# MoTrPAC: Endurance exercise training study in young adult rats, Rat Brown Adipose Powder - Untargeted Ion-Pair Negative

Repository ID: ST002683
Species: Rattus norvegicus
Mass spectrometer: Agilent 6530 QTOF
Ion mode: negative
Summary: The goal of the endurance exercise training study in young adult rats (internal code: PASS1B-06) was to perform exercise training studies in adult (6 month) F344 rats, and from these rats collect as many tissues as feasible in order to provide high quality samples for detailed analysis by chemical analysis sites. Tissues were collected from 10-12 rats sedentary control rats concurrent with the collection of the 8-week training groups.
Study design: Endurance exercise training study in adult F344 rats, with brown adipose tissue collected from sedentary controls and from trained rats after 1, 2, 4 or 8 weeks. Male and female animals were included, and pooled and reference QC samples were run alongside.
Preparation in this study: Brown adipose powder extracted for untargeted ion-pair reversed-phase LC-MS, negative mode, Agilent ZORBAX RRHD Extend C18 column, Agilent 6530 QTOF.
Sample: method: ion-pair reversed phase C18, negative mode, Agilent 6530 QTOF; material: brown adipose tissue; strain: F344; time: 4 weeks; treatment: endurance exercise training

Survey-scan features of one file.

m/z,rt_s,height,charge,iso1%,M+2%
516.006,342,3.3e3,-,-,-
509.032,342,3.3e3,-,-,-
472.131,342,2.8e3,-,-,-
141.017,343,1.3e4,-,-,-
782.095,343,8.2e3,1,46,-
593.031,343,6.6e3,-,-,-
124.008,343,6.6e3,-,-,-
575.019,343,5.6e3,1,23,-
349.013,343,5.1e3,1,33,-
584.101,343,4.9e3,1,41,-
744.085,343,4.1e3,-,-,-
424.079,343,3.6e3,-,-,-
117.929,343,3.5e3,-,-,-
348.092,343,3.2e3,-,-,-
462.033,343,3.2e3,-,-,-
875.175,343,3.0e3,-,-,-
437.047,343,3.0e3,-,-,-
864.097,343,2.9e3,-,-,-
771.019,343,2.9e3,-,-,-
538.019,343,2.5e3,-,-,-
589.105,344,1.1e4,1,29,41
668.101,344,9.5e3,1,34,-
521.046,344,8.7e3,1,35,-
312.095,344,6.6e3,-,-,-
397.032,344,5.4e3,1,29,-
669.017,344,5.1e3,-,-,-
597.032,344,3.2e3,1,44,-
671.107,344,3.2e3,-,-,-
738.200,344,3.0e3,-,-,-
675.032,344,3.0e3,-,-,-
552.982,344,2.8e3,-,-,-
686.022,344,2.8e3,1,63,-
352.980,344,2.7e3,-,-,-
413.002,344,2.6e3,-,-,-
302.066,345,1.2e4,1,17,29
399.028,345,1.1e4,1,20,-
496.025,345,9.9e3,1,26,48
475.010,345,8.8e3,1,24,-
132.924,345,7.7e3,1,16,-
384.026,345,7.1e3,-,-,-
115.921,345,4.7e3,-,-,-
557.013,345,4.3e3,-,-,-
481.030,345,4.0e3,1,31,-
434.992,345,3.9e3,-,-,-
435.998,345,3.5e3,-,-,-
359.012,345,3.1e3,-,-,-
563.034,345,2.8e3,-,-,-
510.971,345,2.7e3,-,-,-
479.952,345,2.6e3,-,-,-
436.950,345,2.5e3,-,-,-
509.966,345,2.3e3,-,-,-
762.059,345,2.3e3,-,-,-
130.945,346,8.3e3,1,17,-
481.952,346,4.4e3,1,38,-
464.033,346,4.4e3,-,-,-
100.934,346,3.7e3,-,-,-
554.986,346,3.3e3,1,49,-
471.105,347,3.5e3,-,-,-
267.935,348,2.9e3,-,-,-
343.090,348,2.3e3,-,-,-
158.940,350,6.9e3,1,20,-
365.921,350,4.7e3,-,-,-
118.926,350,2.9e3,-,-,-
228.946,351,2.6e3,-,-,-
234.977,352,4.5e3,-,-,-
321.964,352,2.4e3,-,-,-
500.126,353,4.2e3,-,-,-
119.036,353,3.7e3,-,-,-
592.223,353,2.4e3,-,-,-
308.100,354,1.1e4,1,15,-
102.977,354,1.0e4,-,-,-
591.178,354,4.6e3,1,24,-
554.149,355,1.1e4,-,-,-
185.013,355,7.5e3,-,-,-
437.070,355,7.3e3,-,-,-
455.081,355,4.9e3,-,-,-
209.031,356,1.2e4,-,-,-
465.970,356,1.2e4,-,-,-
462.980,356,7.6e3,-,-,-
447.958,356,7.4e3,-,-,-
87.010,356,7.0e3,-,-,-
163.026,356,6.9e3,-,-,-
302.057,356,6.4e3,-,-,-
759.726,356,5.9e3,-,-,-
560.956,356,5.3e3,-,-,-
57.036,356,4.4e3,-,-,-
401.058,356,4.2e3,-,-,-
483.979,356,4.2e3,-,-,-
296.009,356,3.8e3,-,-,-
689.862,356,3.8e3,-,-,-
674.898,356,3.6e3,-,-,-
383.047,356,3.1e3,-,-,-
419.068,356,3.1e3,-,-,-
103.004,356,2.7e3,-,-,-
316.036,357,1.2e4,-,-,-
582.069,357,1.2e4,-,-,-
888.632,357,1.2e4,-,-,-
129.020,357,1.1e4,1,7,-
343.021,357,1.1e4,-,-,-
680.046,357,7.6e3,-,-,-
